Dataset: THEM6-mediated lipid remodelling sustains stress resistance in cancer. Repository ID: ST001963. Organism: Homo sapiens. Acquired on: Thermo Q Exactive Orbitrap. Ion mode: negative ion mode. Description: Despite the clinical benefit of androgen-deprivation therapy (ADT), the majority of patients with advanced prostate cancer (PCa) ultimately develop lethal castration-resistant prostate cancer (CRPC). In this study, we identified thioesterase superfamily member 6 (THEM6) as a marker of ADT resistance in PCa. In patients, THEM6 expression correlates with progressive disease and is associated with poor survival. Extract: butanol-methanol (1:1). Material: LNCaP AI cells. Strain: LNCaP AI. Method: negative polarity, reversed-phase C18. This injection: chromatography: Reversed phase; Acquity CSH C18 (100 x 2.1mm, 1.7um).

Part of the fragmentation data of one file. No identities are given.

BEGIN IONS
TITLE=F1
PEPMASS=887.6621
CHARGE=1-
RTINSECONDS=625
201.0941 17
281.2486 100
282.2526 70
287.8811 17
299.9998 18
337.3120 29
354.2517 18
451.7620 17
686.6572 18
827.6409 28
END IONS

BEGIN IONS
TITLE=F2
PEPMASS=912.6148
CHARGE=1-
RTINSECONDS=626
78.9588 28
83.9066 5
96.9697 100
106.1161 5
341.3329 6
777.1526 6
779.4980 7
END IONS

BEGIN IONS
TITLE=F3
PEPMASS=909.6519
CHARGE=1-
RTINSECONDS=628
78.9587 30
96.9695 100
120.0607 3
122.0069 3
392.2665 4
640.6756 4
797.6586 6
909.6472 6
END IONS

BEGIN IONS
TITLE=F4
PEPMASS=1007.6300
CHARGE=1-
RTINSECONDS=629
78.9585 41
96.9695 100
797.6566 13
909.6494 15
END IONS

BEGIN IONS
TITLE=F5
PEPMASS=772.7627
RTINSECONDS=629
56.9252 11
62.0503 12
63.0732 12
66.0189 14
96.9695 22
112.8769 14
392.9063 15
424.7966 28
442.8042 100
460.8188 56
478.8279 78
496.8506 14
515.9029 15
END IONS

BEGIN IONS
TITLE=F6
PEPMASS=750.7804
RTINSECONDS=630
72.0715 10
96.9695 22
176.9368 16
194.9465 21
209.1637 9
216.9287 36
218.9243 9
285.9983 11
353.4189 10
395.3624 10
420.8230 39
438.8341 40
456.8448 100
531.6237 12
597.9357 10
END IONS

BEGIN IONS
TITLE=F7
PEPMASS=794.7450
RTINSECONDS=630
96.9697 92
105.9303 65
142.1029 63
357.0076 62
517.6732 71
527.2716 70
544.7542 100
562.7566 67
580.7835 93
END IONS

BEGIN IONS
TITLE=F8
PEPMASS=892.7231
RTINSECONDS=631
81.8946 47
85.9510 43
96.9694 62
312.7017 59
327.2543 55
496.7694 55
526.7473 69
562.7609 93
580.7779 66
598.7881 100
670.8260 56
681.5211 58
END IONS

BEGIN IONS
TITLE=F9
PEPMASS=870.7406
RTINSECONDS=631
78.9587 24
96.9696 16
134.9521 11
152.9961 85
194.9463 13
281.2484 50
283.2628 16
307.2613 13
309.2807 100
339.3269 39
365.3424 71
442.8084 41
460.8141 15
475.3223 16
501.3354 46
538.8646 13
576.8058 12
632.0929 12
772.5878 39
783.5931 23
END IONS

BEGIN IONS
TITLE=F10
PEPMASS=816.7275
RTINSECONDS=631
61.3337 48
62.3699 62
62.6638 52
85.4245 56
96.9695 100
159.6618 68
393.6612 68
722.5923 76
END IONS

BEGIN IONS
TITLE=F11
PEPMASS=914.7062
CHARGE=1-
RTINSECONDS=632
182.8307 55
267.2289 48
620.7654 100
763.0961 58
887.0638 64
END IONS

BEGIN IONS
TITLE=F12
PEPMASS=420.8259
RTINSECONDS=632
80.9648 100
100.0531 23
201.0739 23
268.0019 20
390.2836 22
END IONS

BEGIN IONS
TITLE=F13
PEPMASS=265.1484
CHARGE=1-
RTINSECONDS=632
96.9600 28
265.1480 100
END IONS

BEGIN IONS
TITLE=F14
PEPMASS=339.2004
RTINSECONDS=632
78.9585 2
90.1032 2
96.9698 2
98.9739 3
116.8970 3
219.1132 3
234.7605 3
263.7198 3
339.2001 100
END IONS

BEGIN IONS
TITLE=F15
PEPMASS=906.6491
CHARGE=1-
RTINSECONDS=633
70.0606 1
78.9587 33
96.9696 100
138.0325 1
171.1835 2
268.0519 2
274.7520 2
801.2979 2
END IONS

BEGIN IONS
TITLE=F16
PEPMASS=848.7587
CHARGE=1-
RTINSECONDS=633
194.9459 23
303.2327 100
365.3420 24
438.8405 20
456.8440 94
518.7148 19
522.7723 22
END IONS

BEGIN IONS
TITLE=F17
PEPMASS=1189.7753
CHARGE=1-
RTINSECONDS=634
96.9692 3
152.9958 100
177.1821 2
194.9474 2
279.2332 43
281.2485 50
415.2265 10
417.2427 9
417.4992 2
421.7901 2
433.2353 8
435.2525 33
697.4792 14
725.7253 3
1189.7683 32
END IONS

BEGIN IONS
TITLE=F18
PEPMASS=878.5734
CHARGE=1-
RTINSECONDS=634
64.9764 2
73.9241 3
96.9698 3
140.0125 2
214.2634 3
305.2495 9
328.1223 3
333.2802 100
447.0974 3
464.3148 9
780.5983 20
END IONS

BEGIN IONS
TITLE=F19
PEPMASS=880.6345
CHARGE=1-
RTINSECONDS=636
78.9587 32
90.1024 1
96.9696 100
163.9160 1
333.2789 6
334.2839 11
335.2857 2
456.2881 1
782.6022 4
END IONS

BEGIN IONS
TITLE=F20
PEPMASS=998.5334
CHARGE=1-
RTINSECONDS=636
78.9588 15
96.9694 15
254.7200 4
284.2365 4
333.2794 100
754.6543 5
780.5923 44
783.2991 6
900.5551 18
915.8906 5
977.4066 5
END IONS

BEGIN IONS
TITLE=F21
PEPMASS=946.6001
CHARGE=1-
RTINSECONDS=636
76.0706 4
78.9585 5
96.9698 8
127.8274 5
145.9079 5
149.1593 5
174.8739 5
185.0627 5
196.0381 6
240.0486 5
303.2333 100
365.3433 55
456.8444 11
848.6252 34
936.9133 6
END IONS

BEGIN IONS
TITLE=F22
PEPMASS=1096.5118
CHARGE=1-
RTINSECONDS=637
78.9589 12
94.8644 9
96.9695 21
198.9185 14
216.9283 40
270.0662 9
296.9374 10
333.2807 100
721.9674 10
780.5920 46
820.3511 11
900.5440 34
937.9393 10
END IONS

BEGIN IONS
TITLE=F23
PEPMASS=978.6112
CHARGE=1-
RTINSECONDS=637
78.9588 28
87.9359 7
96.9695 100
100.9853 7
176.9358 29
194.9472 14
422.4720 7
END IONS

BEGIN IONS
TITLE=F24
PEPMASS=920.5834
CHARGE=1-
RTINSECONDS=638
259.2437 5
303.2329 100
339.3278 37
518.3560 5
536.3727 6
541.8083 5
722.6501 5
822.6033 35
END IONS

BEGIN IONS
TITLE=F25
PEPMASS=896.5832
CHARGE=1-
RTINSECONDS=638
266.1555 3
281.2487 100
309.2801 15
337.3114 33
714.7876 3
798.5992 21
END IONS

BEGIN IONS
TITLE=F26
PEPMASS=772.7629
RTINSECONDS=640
96.9697 38
176.9363 12
216.9294 9
281.2497 100
283.2661 21
308.2650 10
309.2806 43
311.2971 20
333.6534 11
424.7976 16
442.8067 73
460.8167 40
478.8300 41
558.7906 11
576.8058 19
END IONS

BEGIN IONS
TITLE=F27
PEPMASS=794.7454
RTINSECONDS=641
113.1170 44
174.9341 43
347.1353 51
461.1784 52
485.4383 54
526.7406 87
544.7556 100
562.7677 90
END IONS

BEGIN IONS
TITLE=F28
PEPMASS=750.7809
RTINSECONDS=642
96.9697 50
176.9365 11
193.0350 8
194.9463 49
216.9292 21
307.1999 9
318.8776 14
336.8873 12
420.8255 54
438.8366 61
456.8465 100
464.2520 11
END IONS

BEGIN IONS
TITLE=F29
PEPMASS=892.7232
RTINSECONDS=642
70.0723 38
96.9698 42
387.7568 49
459.3051 43
534.2672 48
544.7567 100
580.7814 62
598.7884 83
637.3199 53
700.7364 51
END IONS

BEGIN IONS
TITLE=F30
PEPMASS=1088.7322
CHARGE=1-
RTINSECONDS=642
76.9216 3
78.9586 42
96.9696 100
149.8705 3
286.1729 3
388.2525 4
399.8845 3
430.8116 4
598.7802 5
892.6089 5
1014.7186 5
END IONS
